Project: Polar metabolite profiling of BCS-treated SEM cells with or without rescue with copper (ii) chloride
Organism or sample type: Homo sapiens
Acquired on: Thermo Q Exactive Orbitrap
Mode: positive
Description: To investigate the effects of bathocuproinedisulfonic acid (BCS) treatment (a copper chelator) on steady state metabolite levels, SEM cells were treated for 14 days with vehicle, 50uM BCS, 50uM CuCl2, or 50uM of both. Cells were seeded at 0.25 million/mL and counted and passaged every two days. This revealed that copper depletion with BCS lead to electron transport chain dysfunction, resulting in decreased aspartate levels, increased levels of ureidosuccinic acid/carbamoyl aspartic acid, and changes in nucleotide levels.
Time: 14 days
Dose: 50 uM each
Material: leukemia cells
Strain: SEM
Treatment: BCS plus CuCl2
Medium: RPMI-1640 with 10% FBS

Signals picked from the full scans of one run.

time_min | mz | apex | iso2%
18.48 | 359.895 | 1.8e5 | -
18.48 | 143.107 | 9.8e4 | -
18.51 | 705.832 | 2.9e5 | -
18.51 | 128.939 | 2.7e5 | -
18.51 | 678.777 | 2.2e5 | -
18.51 | 444.850 | 1.6e5 | -
18.51 | 358.879 | 1.4e5 | -
18.51 | 292.876 | 1.4e5 | -
18.51 | 308.885 | 8.4e4 | -
18.53 | 778.822 | 5.5e5 | -
18.53 | 729.789 | 5.0e5 | -
18.53 | 717.827 | 3.6e5 | -
18.53 | 128.968 | 3.5e5 | -
18.53 | 602.347 | 2.8e5 | -
18.53 | 907.272 | 2.5e5 | -
18.53 | 168.952 | 2.5e5 | -
18.53 | 297.920 | 2.4e5 | -
18.53 | 250.949 | 2.3e5 | -
18.53 | 173.078 | 2.2e5 | -
18.53 | 929.756 | 2.2e5 | -
18.53 | 163.133 | 2.2e5 | -
18.53 | 484.842 | 2.1e5 | -
18.53 | 615.809 | 2.1e5 | -
18.53 | 876.269 | 2.0e5 | -
18.53 | 171.099 | 2.0e5 | -
18.53 | 298.921 | 1.7e5 | -
18.53 | 438.878 | 1.6e5 | -
18.53 | 70.315 | 1.3e5 | -
18.53 | 70.753 | 1.2e5 | -
18.53 | 73.196 | 1.1e5 | -
18.53 | 79.646 | 9.0e4 | -
18.56 | 895.779 | 6.7e5 | -
18.56 | 886.759 | 6.4e5 | -
18.56 | 128.945 | 6.3e5 | -
18.56 | 802.778 | 5.2e5 | -
18.56 | 102.974 | 3.3e5 | -
18.56 | 637.791 | 3.2e5 | -
18.56 | 708.307 | 2.9e5 | -
18.56 | 128.993 | 2.6e5 | -
18.56 | 128.245 | 2.6e5 | -
18.56 | 378.878 | 2.5e5 | -
18.56 | 783.770 | 2.2e5 | -
18.56 | 970.741 | 2.1e5 | -
18.56 | 332.915 | 2.1e5 | -
18.56 | 213.146 | 1.9e5 | -
18.56 | 425.286 | 1.7e5 | -
18.56 | 731.754 | 1.5e5 | -
18.56 | 77.642 | 1.5e5 | -
18.56 | 621.851 | 1.5e5 | -
18.56 | 206.943 | 1.4e5 | -
18.56 | 528.887 | 1.4e5 | -
18.56 | 550.870 | 1.3e5 | -
18.56 | 112.112 | 1.3e5 | -
18.56 | 82.089 | 1.3e5 | -
18.56 | 647.779 | 1.2e5 | -
18.56 | 560.354 | 9.7e4 | -
18.58 | 842.794 | 5.3e5 | -
18.58 | 590.854 | 5.2e5 | -
18.58 | 954.676 | 5.0e5 | -
18.58 | 932.700 | 4.3e5 | -
18.58 | 910.716 | 3.5e5 | -
18.58 | 686.324 | 2.8e5 | -
18.58 | 896.280 | 2.7e5 | -
18.58 | 770.305 | 2.6e5 | -
18.58 | 908.741 | 2.5e5 | -
18.58 | 572.803 | 2.5e5 | -
18.58 | 186.956 | 2.4e5 | -
18.58 | 834.282 | 2.3e5 | -
18.58 | 862.803 | 2.2e5 | -
18.58 | 442.899 | 2.2e5 | -
18.58 | 762.757 | 2.1e5 | -
18.58 | 447.346 | 2.1e5 | -
18.58 | 540.349 | 2.0e5 | -
18.58 | 356.912 | 1.8e5 | -
18.58 | 75.200 | 1.5e5 | -
18.58 | 416.896 | 1.1e5 | -
18.58 | 80.085 | 8.3e4 | -
18.60 | 393.862 | 5.5e5 | -
18.60 | 477.845 | 5.1e5 | -
18.60 | 855.756 | 4.6e5 | -
18.60 | 897.751 | 4.4e5 | -
18.60 | 625.797 | 4.4e5 | -
18.60 | 824.762 | 4.1e5 | -
18.60 | 866.719 | 3.1e5 | -
18.60 | 697.315 | 3.1e5 | -
18.60 | 854.286 | 3.0e5 | -
18.60 | 82.026 | 3.0e5 | -
18.60 | 939.745 | 3.0e5 | -
18.60 | 675.332 | 2.8e5 | -
18.60 | 129.667 | 2.8e5 | -
18.60 | 84.963 | 2.7e5 | -
18.60 | 888.733 | 2.6e5 | -
18.60 | 981.733 | 2.5e5 | -
18.60 | 72.758 | 2.2e5 | -
18.60 | 582.337 | 2.2e5 | -
18.60 | 803.278 | 2.1e5 | -
18.60 | 352.899 | 2.0e5 | -
18.60 | 273.167 | 1.7e5 | -
18.60 | 70.753 | 1.7e5 | -
18.60 | 317.915 | 1.7e5 | -
18.60 | 837.718 | 1.7e5 | -
18.60 | 593.329 | 1.6e5 | -
18.60 | 70.315 | 1.6e5 | -
18.60 | 266.944 | 1.6e5 | -
18.60 | 378.904 | 1.5e5 | -
18.60 | 885.288 | 1.5e5 | -
18.60 | 302.904 | 1.4e5 | -
18.60 | 657.299 | 1.4e5 | -
18.60 | 248.931 | 1.2e5 | -
18.60 | 209.973 | 1.1e5 | -
18.60 | 441.296 | 1.1e5 | -
18.63 | 583.808 | 6.4e5 | -
18.63 | 917.763 | 6.3e5 | -
18.63 | 937.773 | 5.9e5 | -
18.63 | 413.859 | 5.6e5 | -
18.63 | 950.731 | 5.5e5 | -
18.63 | 212.033 | 5.1e5 | -
18.63 | 813.769 | 5.1e5 | -
18.63 | 559.853 | 4.7e5 | -
18.63 | 157.083 | 4.7e5 | -
18.63 | 625.784 | 4.2e5 | -
18.63 | 926.781 | 4.0e5 | -
18.63 | 959.750 | 3.9e5 | -
18.63 | 624.326 | 3.7e5 | -
18.63 | 739.308 | 3.2e5 | -
18.63 | 728.317 | 3.2e5 | -
18.63 | 823.290 | 2.8e5 | -
18.63 | 666.319 | 2.8e5 | -
18.63 | 292.920 | 2.7e5 | -
18.63 | 793.760 | 2.5e5 | -
18.63 | 918.263 | 2.3e5 | -
18.63 | 717.326 | 2.2e5 | -
18.63 | 689.767 | 2.2e5 | -
18.63 | 848.712 | 2.2e5 | -
18.63 | 455.863 | 2.2e5 | -
18.63 | 919.735 | 2.1e5 | -
18.63 | 750.294 | 2.0e5 | -
18.63 | 835.752 | 2.0e5 | -
18.63 | 217.104 | 1.8e5 | -
18.63 | 517.864 | 1.8e5 | -
18.63 | 718.827 | 1.8e5 | -
18.63 | 312.907 | 1.8e5 | -
18.63 | 633.345 | 1.6e5 | -
18.63 | 215.125 | 1.6e5 | -
18.63 | 422.883 | 1.6e5 | -
18.63 | 149.117 | 1.5e5 | -
18.63 | 551.339 | 1.5e5 | -
18.63 | 504.849 | 1.5e5 | -
18.63 | 73.196 | 1.2e5 | -
18.63 | 91.420 | 1.2e5 | -
18.63 | 88.978 | 1.1e5 | -
18.63 | 72.757 | 1.1e5 | -
18.63 | 115.075 | 1.0e5 | -
18.63 | 100.752 | 1.0e5 | -
18.63 | 531.330 | 8.8e4 | -
18.65 | 274.894 | 5.7e5 | -
18.65 | 866.751 | 5.5e5 | -
18.65 | 771.776 | 5.3e5 | -
18.65 | 274.922 | 5.0e5 | -
18.65 | 234.908 | 4.9e5 | -
18.65 | 234.927 | 4.9e5 | -
18.65 | 594.801 | 4.7e5 | -
18.65 | 709.778 | 3.5e5 | -
18.65 | 979.759 | 3.4e5 | -
18.65 | 781.296 | 2.9e5 | -
18.65 | 340.902 | 2.8e5 | -
18.65 | 413.264 | 2.7e5 | -
18.65 | 168.938 | 2.6e5 | -
18.65 | 946.784 | 2.4e5 | -
18.65 | 972.714 | 2.4e5 | -
18.65 | 751.765 | 2.4e5 | -
18.65 | 938.274 | 2.4e5 | -
18.65 | 721.772 | 2.2e5 | -
18.65 | 961.722 | 2.1e5 | -
18.65 | 747.827 | 2.1e5 | -
18.65 | 700.762 | 1.9e5 | -
18.65 | 644.335 | 1.9e5 | -
18.65 | 976.661 | 1.8e5 | -
18.65 | 418.870 | 1.6e5 | -
18.65 | 784.738 | 1.4e5 | -
18.65 | 100.112 | 1.2e5 | -
18.65 | 107.070 | 1.2e5 | -
18.65 | 846.737 | 1.1e5 | -
18.65 | 249.965 | 1.1e5 | -
18.68 | 948.758 | 6.7e5 | -
18.68 | 687.795 | 6.6e5 | -
18.68 | 645.807 | 6.5e5 | -
18.68 | 667.789 | 4.3e5 | -
18.68 | 740.780 | 4.2e5 | -
18.68 | 170.950 | 3.7e5 | -
18.68 | 865.277 | 2.7e5 | -
18.68 | 949.259 | 2.6e5 | -
18.68 | 104.008 | 2.5e5 | -
18.68 | 166.975 | 2.4e5 | -
18.68 | 792.288 | 2.3e5 | -
18.68 | 613.334 | 1.9e5 | -
18.68 | 969.771 | 1.7e5 | -
18.68 | 359.895 | 1.6e5 | -
18.68 | 169.980 | 1.5e5 | -
18.68 | 360.895 | 1.5e5 | -
